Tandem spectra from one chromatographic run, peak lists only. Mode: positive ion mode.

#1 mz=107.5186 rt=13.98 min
93.021: 1.00
86.006: 0.50
84.017: 0.30
93.000: 0.20
75.010: 0.19
95.013: 0.18
89.935: 0.17
97.008: 0.14
98.991: 0.14
82.998: 0.14
88.953: 0.13
87.006: 0.13
79.000: 0.12
88.933: 0.05
77.000: 0.05

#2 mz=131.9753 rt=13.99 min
90.904: 1.00
121.967: 0.72
113.964: 0.69
122.023: 0.53
131.978: 0.35
108.914: 0.25
104.009: 0.21
117.048: 0.19
120.029: 0.19
85.946: 0.19
98.010: 0.17
93.021: 0.17
105.010: 0.16
127.004: 0.16
87.003: 0.15
108.044: 0.15
99.021: 0.14
114.993: 0.13
126.025: 0.13
128.952: 0.13
110.913: 0.12
89.964: 0.12
90.990: 0.12
97.992: 0.12
99.124: 0.11
117.994: 0.11
117.937: 0.11
118.998: 0.11
123.963: 0.11
108.994: 0.10
114.099: 0.06
112.959: 0.06
114.140: 0.06
117.108: 0.05

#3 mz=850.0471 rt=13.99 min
808.003: 1.00
850.052: 0.21
809.010: 0.14
810.001: 0.09
245.938: 0.08
635.981: 0.08
675.987: 0.06
248.914: 0.06
748.691: 0.05
359.947: 0.04
556.780: 0.04
807.926: 0.04
179.986: 0.04
715.211: 0.04
319.948: 0.04
399.693: 0.04
521.249: 0.04
796.086: 0.04
566.194: 0.04
228.909: 0.03
253.912: 0.03
545.207: 0.03
559.658: 0.03
677.028: 0.03
744.470: 0.03
227.921: 0.03
370.971: 0.03
595.267: 0.03
245.904: 0.03
249.902: 0.03
570.167: 0.03
633.746: 0.03
693.123: 0.03
697.154: 0.03
807.862: 0.03
161.032: 0.03

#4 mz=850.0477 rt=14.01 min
808.003: 1.00
808.994: 0.25
299.928: 0.19
850.043: 0.14
451.956: 0.14
359.943: 0.10
227.924: 0.10
245.937: 0.09
319.935: 0.07
582.789: 0.06
246.924: 0.06
297.929: 0.06
631.615: 0.06
173.996: 0.06
662.427: 0.06
354.904: 0.06
516.772: 0.06
647.394: 0.06
131.972: 0.05
192.957: 0.05
675.973: 0.05
563.979: 0.05
696.215: 0.05
248.917: 0.05
266.917: 0.05
473.970: 0.05
544.175: 0.05
287.864: 0.04
463.654: 0.04
145.954: 0.04
606.257: 0.04
640.672: 0.04
173.013: 0.04
722.705: 0.04
357.233: 0.04
471.960: 0.04

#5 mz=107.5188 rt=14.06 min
95.013: 1.00
87.005: 0.64
86.009: 0.63
93.020: 0.56
96.013: 0.56
82.001: 0.34
75.013: 0.28
89.983: 0.27
86.977: 0.26
78.999: 0.24
94.987: 0.23
88.934: 0.21
97.011: 0.17
90.949: 0.12
92.950: 0.12

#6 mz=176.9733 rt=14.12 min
149.012: 1.00
131.002: 0.68
158.964: 0.64
128.952: 0.34
117.937: 0.30
135.946: 0.19
167.021: 0.19
146.959: 0.18
176.973: 0.15
160.964: 0.15
115.036: 0.13
124.973: 0.13
106.991: 0.12
156.065: 0.12
88.969: 0.11
101.063: 0.11
148.023: 0.11
123.115: 0.11
84.961: 0.11
97.105: 0.11
116.072: 0.11
112.993: 0.10
102.976: 0.10
137.896: 0.10
86.977: 0.10
113.986: 0.10
135.006: 0.10
169.989: 0.09
150.013: 0.09
155.031: 0.09
148.980: 0.09
98.976: 0.09
132.980: 0.09
129.961: 0.08
128.897: 0.08
118.923: 0.08

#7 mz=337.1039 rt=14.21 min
337.101: 1.00
139.008: 0.14
332.871: 0.14
168.996: 0.12
131.001: 0.12
184.993: 0.12
188.871: 0.12
236.906: 0.12
293.936: 0.11
172.884: 0.11
206.904: 0.11
230.026: 0.11
135.010: 0.10
225.845: 0.10
238.928: 0.09
242.832: 0.09
259.885: 0.09
216.916: 0.09
116.963: 0.08
233.066: 0.08
292.901: 0.07
249.066: 0.07
294.998: 0.07
160.966: 0.06

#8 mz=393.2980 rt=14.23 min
303.114: 1.00
355.413: 1.00
371.970: 0.91
376.843: 0.86
347.186: 0.81
332.052: 0.74
111.085: 0.72
217.858: 0.70
300.136: 0.70
389.801: 0.70
333.016: 0.67
279.304: 0.65
178.999: 0.63
255.114: 0.63
199.937: 0.61
170.966: 0.60
186.980: 0.60
224.066: 0.60
318.958: 0.60
115.956: 0.58
200.922: 0.58
339.859: 0.58
149.027: 0.56
368.977: 0.56
130.999: 0.54
172.827: 0.53
245.896: 0.49
283.912: 0.49
271.170: 0.44
325.166: 0.44
365.196: 0.42
367.200: 0.40
338.948: 0.39
390.195: 0.37
236.045: 0.35
184.823: 0.33

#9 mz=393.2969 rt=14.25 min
393.297: 1.00
158.933: 0.14
345.183: 0.14
329.177: 0.12
360.320: 0.11
311.168: 0.11
371.249: 0.10
316.985: 0.09
196.843: 0.09
181.085: 0.09
285.027: 0.09
115.956: 0.08
149.028: 0.08
366.199: 0.08
329.959: 0.08
195.083: 0.08
352.186: 0.07
181.958: 0.07
351.886: 0.07
355.173: 0.07
210.037: 0.07
155.004: 0.06
375.213: 0.06
150.029: 0.06
274.008: 0.06
262.954: 0.05
321.203: 0.05
391.225: 0.05
331.858: 0.04
347.181: 0.04
283.097: 0.03
303.192: 0.03

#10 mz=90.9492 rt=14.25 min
88.025: 1.00
79.020: 0.59
90.947: 0.16
78.000: 0.10

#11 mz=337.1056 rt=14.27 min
205.948: 1.00
175.884: 0.83
184.003: 0.79
134.915: 0.71
310.962: 0.67
149.983: 0.65
258.841: 0.65
150.014: 0.63
209.926: 0.63
333.899: 0.63
276.830: 0.62
199.946: 0.58
245.994: 0.54
279.063: 0.54
202.889: 0.52
278.970: 0.52
164.949: 0.50
256.855: 0.46
238.911: 0.44
130.998: 0.37
176.894: 0.37
248.877: 0.33
296.138: 0.27

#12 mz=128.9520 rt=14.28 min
128.952: 1.00
100.993: 0.14
125.004: 0.14
116.989: 0.13
80.993: 0.12
118.945: 0.12
82.068: 0.11
88.970: 0.11
97.015: 0.09
78.999: 0.09
88.954: 0.08
111.085: 0.08
110.975: 0.07
82.930: 0.07
100.960: 0.06

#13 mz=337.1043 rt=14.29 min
337.109: 1.00
150.927: 0.33
192.033: 0.19
147.981: 0.18
279.123: 0.18
219.904: 0.18
287.158: 0.18
218.869: 0.17
321.089: 0.15
131.001: 0.15
243.924: 0.15
292.862: 0.15
314.146: 0.15
170.979: 0.14
290.875: 0.14
328.855: 0.13
127.884: 0.12
156.986: 0.12
232.926: 0.12
242.839: 0.12
273.820: 0.12
186.848: 0.11
208.895: 0.11
234.891: 0.11
295.910: 0.11
303.234: 0.10
335.101: 0.10
301.866: 0.09
264.182: 0.06
165.059: 0.06
218.963: 0.05

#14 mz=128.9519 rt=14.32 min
128.952: 1.00
101.060: 0.25
116.933: 0.23
88.027: 0.21
104.030: 0.20
85.040: 0.17
84.045: 0.14
113.962: 0.14
111.078: 0.12
84.960: 0.11
97.010: 0.10

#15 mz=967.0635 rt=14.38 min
922.013: 1.00
137.055: 0.25
544.993: 0.24
622.028: 0.20
750.621: 0.20
692.825: 0.17
247.002: 0.16
83.022: 0.16
356.934: 0.14
454.949: 0.14
254.896: 0.13
732.322: 0.13
140.065: 0.12
319.930: 0.12
324.933: 0.12
431.937: 0.12
921.761: 0.12
291.936: 0.12
299.930: 0.12
907.987: 0.12
739.951: 0.11
795.253: 0.10
556.715: 0.10
698.978: 0.10
321.938: 0.09
592.755: 0.09
677.976: 0.09
874.567: 0.09
851.820: 0.08
216.879: 0.07
842.747: 0.07
798.738: 0.07
814.607: 0.07
924.212: 0.06
350.881: 0.05
923.003: 0.05

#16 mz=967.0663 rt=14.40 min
922.013: 1.00
362.375: 0.27
321.927: 0.19
738.427: 0.18
849.672: 0.17
332.956: 0.17
437.386: 0.17
222.002: 0.16
670.133: 0.16
779.308: 0.16
923.000: 0.16
238.963: 0.15
246.918: 0.15
678.014: 0.15
677.976: 0.15
798.176: 0.15
650.603: 0.14
228.908: 0.14
622.030: 0.14
442.974: 0.14
786.336: 0.14
597.916: 0.13
742.157: 0.13
252.874: 0.13
322.835: 0.13
798.759: 0.13
890.790: 0.13
229.920: 0.12
543.958: 0.12
923.498: 0.12
677.659: 0.12
739.765: 0.12
801.615: 0.12
209.072: 0.11
823.778: 0.10
642.656: 0.10

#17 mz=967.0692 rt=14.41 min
922.012: 1.00
923.005: 0.67
607.399: 0.24
762.095: 0.19
797.345: 0.19
426.133: 0.17
452.677: 0.17
790.133: 0.17
467.331: 0.17
495.172: 0.17
800.207: 0.17
115.035: 0.16
565.973: 0.16
709.707: 0.16
439.905: 0.16
484.261: 0.15
229.921: 0.14
80.951: 0.13
485.783: 0.13
453.958: 0.12
649.178: 0.12
790.008: 0.12
480.732: 0.12
921.834: 0.12
850.744: 0.11
631.853: 0.10
821.721: 0.10
328.988: 0.10
586.940: 0.10
834.582: 0.10
235.976: 0.09
674.625: 0.09
256.937: 0.08
625.047: 0.08
883.015: 0.08
727.530: 0.07

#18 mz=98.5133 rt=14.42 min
87.006: 1.00
96.011: 0.36
78.001: 0.14
79.016: 0.07
88.022: 0.07
86.009: 0.07
87.048: 0.06
95.013: 0.06
82.995: 0.06
87.987: 0.02

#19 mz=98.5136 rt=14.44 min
96.011: 1.00
87.007: 0.98
77.999: 0.28
88.025: 0.19
97.010: 0.12
86.950: 0.09
93.988: 0.03

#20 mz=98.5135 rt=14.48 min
87.005: 1.00
96.011: 0.70
82.998: 0.21
94.991: 0.16
79.940: 0.11
79.003: 0.10
86.960: 0.08
86.006: 0.03
90.945: 0.03

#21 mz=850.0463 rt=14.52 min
808.000: 1.00
808.995: 0.15
850.044: 0.12
299.928: 0.11
339.945: 0.10
675.981: 0.07
228.906: 0.06
153.989: 0.06
655.988: 0.05
245.938: 0.05
695.988: 0.05
563.953: 0.05
310.951: 0.04
358.937: 0.04
322.930: 0.04
130.968: 0.03
469.709: 0.03
481.276: 0.03
678.947: 0.03
453.958: 0.03
542.604: 0.03
329.981: 0.03
359.948: 0.03
469.969: 0.03
720.678: 0.03
246.925: 0.03
698.594: 0.03
248.909: 0.03
583.966: 0.03
635.990: 0.03
668.666: 0.03
688.227: 0.03
215.969: 0.03
230.969: 0.03
321.680: 0.02
321.926: 0.02

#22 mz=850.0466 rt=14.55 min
808.001: 1.00
809.006: 0.22
675.978: 0.10
810.016: 0.10
299.926: 0.09
248.920: 0.09
227.927: 0.08
850.039: 0.08
247.929: 0.05
676.985: 0.05
319.932: 0.04
563.960: 0.04
655.972: 0.04
693.970: 0.04
116.027: 0.04
175.985: 0.04
245.936: 0.04
317.944: 0.04
451.948: 0.03
460.978: 0.03
261.975: 0.03
740.793: 0.03
165.945: 0.03
178.929: 0.03
584.015: 0.03
680.725: 0.03
279.958: 0.03
647.804: 0.03
775.599: 0.03
221.950: 0.02
299.871: 0.02
583.982: 0.02
814.016: 0.02
210.916: 0.02
164.963: 0.02
216.950: 0.02

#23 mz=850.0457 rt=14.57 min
808.001: 1.00
809.009: 0.17
675.980: 0.14
810.003: 0.13
850.047: 0.12
299.931: 0.08
245.935: 0.06
227.923: 0.05
405.713: 0.05
816.434: 0.04
304.937: 0.04
298.757: 0.04
235.951: 0.04
520.550: 0.04
696.025: 0.04
152.876: 0.04
693.991: 0.04
391.958: 0.03
422.002: 0.03
261.956: 0.03
330.770: 0.03
335.937: 0.03
359.950: 0.03
232.919: 0.03
225.933: 0.03
442.002: 0.03
496.874: 0.03
451.945: 0.03
267.988: 0.03
307.774: 0.03
215.975: 0.03
319.930: 0.03
401.676: 0.03
809.176: 0.03
234.957: 0.03
358.941: 0.03

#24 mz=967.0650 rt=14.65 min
922.010: 1.00
923.008: 0.24
586.888: 0.15
451.511: 0.14
673.585: 0.13
887.925: 0.11
755.260: 0.11
789.984: 0.11
648.744: 0.10
250.905: 0.10
539.232: 0.10
833.050: 0.10
922.281: 0.10
901.778: 0.09
808.538: 0.09
344.919: 0.09
638.844: 0.09
166.029: 0.08
310.927: 0.08
594.973: 0.08
524.998: 0.07
551.853: 0.07
637.710: 0.07
433.934: 0.07
919.675: 0.07
469.356: 0.07
709.095: 0.07
831.279: 0.07
356.733: 0.06
758.697: 0.06
458.376: 0.06
678.941: 0.05
827.169: 0.04

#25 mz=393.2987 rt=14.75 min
393.295: 1.00
347.192: 0.13
320.266: 0.10
204.117: 0.10
220.850: 0.10
325.152: 0.09
368.853: 0.09
304.331: 0.08
311.937: 0.08
337.962: 0.08
340.941: 0.08
391.176: 0.08
258.870: 0.08
210.969: 0.08
302.946: 0.08
340.306: 0.08
352.801: 0.08
329.944: 0.07
299.047: 0.07
187.894: 0.07
282.831: 0.07
329.855: 0.07
329.162: 0.06
195.007: 0.06
231.035: 0.05
250.937: 0.05
309.153: 0.05
318.695: 0.05
322.898: 0.05
169.920: 0.05
296.877: 0.05
299.029: 0.04
312.848: 0.04
353.169: 0.04

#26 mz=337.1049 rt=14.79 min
337.104: 1.00
331.138: 0.18
277.208: 0.16
310.895: 0.16
294.047: 0.15
146.971: 0.13
258.838: 0.13
189.046: 0.12
223.875: 0.12
162.949: 0.12
182.991: 0.12
328.876: 0.12
194.987: 0.09
219.099: 0.09
244.995: 0.08
278.806: 0.08
294.920: 0.08
132.073: 0.07
210.948: 0.07
131.986: 0.06
195.018: 0.06
225.122: 0.06
260.973: 0.05
268.831: 0.05
288.890: 0.05

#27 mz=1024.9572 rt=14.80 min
1001.929: 1.00
1024.957: 0.62
1003.932: 0.39
518.095: 0.23
250.916: 0.23
769.363: 0.20
1002.947: 0.19
604.636: 0.17
83.020: 0.17
660.634: 0.15
966.933: 0.15
456.879: 0.15
944.002: 0.15
343.917: 0.14
351.820: 0.14
450.859: 0.14
83.086: 0.14
424.861: 0.14
758.129: 0.14
411.954: 0.14
801.624: 0.14
100.111: 0.13
849.116: 0.13
368.976: 0.13
658.681: 0.12
115.035: 0.12
441.834: 0.12
681.887: 0.12
943.003: 0.12
259.955: 0.11
862.020: 0.11
898.969: 0.11
254.899: 0.11
816.619: 0.11
807.979: 0.11
161.968: 0.10

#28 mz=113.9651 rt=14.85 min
113.964: 1.00
90.954: 0.22

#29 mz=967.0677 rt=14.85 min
922.009: 1.00
923.003: 0.50
789.979: 0.19
720.565: 0.16
510.823: 0.15
561.517: 0.14
527.758: 0.13
260.832: 0.12
647.617: 0.12
522.765: 0.12
685.582: 0.12
852.325: 0.11
451.945: 0.11
482.334: 0.11
336.812: 0.10
826.527: 0.10
869.084: 0.10
462.845: 0.10
677.962: 0.10
635.767: 0.10
921.903: 0.10
258.864: 0.09
563.969: 0.09
646.440: 0.09
920.635: 0.09
923.984: 0.09
194.878: 0.09
637.968: 0.09
553.759: 0.08
848.632: 0.08
245.931: 0.07
320.920: 0.07
580.831: 0.07
833.561: 0.07
229.927: 0.06
896.793: 0.06

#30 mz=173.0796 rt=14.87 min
84.961: 1.00
173.078: 0.54
131.929: 0.34
150.012: 0.15
149.936: 0.13
126.957: 0.11
144.958: 0.10
136.932: 0.10
102.967: 0.09
125.990: 0.09
156.975: 0.09
124.958: 0.09
137.060: 0.09
92.902: 0.08
110.929: 0.08
121.966: 0.08
113.943: 0.07
133.929: 0.07
85.948: 0.07
156.017: 0.07
132.003: 0.06
128.945: 0.04

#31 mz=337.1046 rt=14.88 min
337.105: 1.00
263.019: 0.14
295.109: 0.11
212.961: 0.11
283.343: 0.10
226.936: 0.09
147.891: 0.08
159.000: 0.08
265.075: 0.08
146.979: 0.07
182.915: 0.07
237.055: 0.07
242.981: 0.07
297.199: 0.07
112.991: 0.07
206.999: 0.07
251.971: 0.07
220.911: 0.06
253.877: 0.06
275.198: 0.06
317.885: 0.06
258.822: 0.06
279.092: 0.05
333.096: 0.05
262.956: 0.05
332.873: 0.04
325.861: 0.04
239.000: 0.03
123.080: 0.03
168.971: 0.03
290.918: 0.03
267.946: 0.03

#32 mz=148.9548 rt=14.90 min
84.959: 1.00
132.002: 0.54
121.970: 0.39
89.942: 0.30
130.966: 0.28
147.071: 0.22
103.042: 0.17
116.974: 0.17
105.964: 0.15
123.965: 0.14
88.015: 0.13
129.884: 0.10
103.958: 0.06

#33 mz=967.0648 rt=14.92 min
922.006: 1.00
677.964: 0.21
418.956: 0.19
921.936: 0.19
179.976: 0.18
543.975: 0.18
566.951: 0.18
434.895: 0.14
635.268: 0.14
780.630: 0.14
908.033: 0.14
724.623: 0.14
155.981: 0.14
398.805: 0.14
924.041: 0.13
454.926: 0.13
922.121: 0.13
234.914: 0.13
280.859: 0.12
752.736: 0.12
921.402: 0.12
784.767: 0.12
830.696: 0.12
244.915: 0.12
860.726: 0.12
847.795: 0.11
229.920: 0.11
472.782: 0.11
435.913: 0.10
676.711: 0.10
789.995: 0.10
877.904: 0.10
922.997: 0.09
927.613: 0.09
425.667: 0.09
829.988: 0.09

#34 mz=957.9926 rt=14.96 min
957.993: 1.00
825.984: 0.16
693.950: 0.14
467.933: 0.13
898.313: 0.13
826.960: 0.12
599.948: 0.12
702.013: 0.12
175.988: 0.11
713.977: 0.11
469.925: 0.10
527.303: 0.10
191.984: 0.10
449.911: 0.10
330.955: 0.09
955.987: 0.09
363.929: 0.09
843.972: 0.09
692.177: 0.08
247.937: 0.06
477.974: 0.06
345.944: 0.06
427.962: 0.06

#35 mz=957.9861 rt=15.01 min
957.987: 1.00
825.986: 0.22
817.205: 0.14
941.339: 0.14
713.964: 0.14
826.991: 0.13
672.029: 0.12
568.974: 0.11
335.905: 0.10
357.916: 0.10
805.986: 0.09
322.933: 0.09
693.960: 0.09
337.944: 0.09
95.011: 0.08
467.928: 0.08
806.952: 0.08
191.951: 0.07
677.973: 0.07
322.129: 0.06
845.448: 0.06
911.851: 0.06
646.547: 0.06
641.412: 0.04
673.928: 0.04
320.335: 0.04

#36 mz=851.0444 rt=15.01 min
807.998: 1.00
563.967: 0.24
809.002: 0.21
319.933: 0.20
175.989: 0.12
451.958: 0.12
543.962: 0.12
227.926: 0.11
675.977: 0.11
851.044: 0.11
245.942: 0.11
411.944: 0.11
431.939: 0.10
523.979: 0.09
299.924: 0.09
541.991: 0.09
655.975: 0.07
225.929: 0.07
247.935: 0.07
810.024: 0.07
327.991: 0.06
390.943: 0.05
693.991: 0.05
399.984: 0.05
432.931: 0.05
134.020: 0.05
234.968: 0.05
173.993: 0.04
391.933: 0.04
212.915: 0.04
373.922: 0.04
462.019: 0.04
297.930: 0.04
782.683: 0.04
228.925: 0.04
676.974: 0.04

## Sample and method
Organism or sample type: Mus musculus
Acquired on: maXis 4G
Dose: 10x dilution
Setting: germ-free
Material: peripheral blood plasma
Extract: methanol
Study: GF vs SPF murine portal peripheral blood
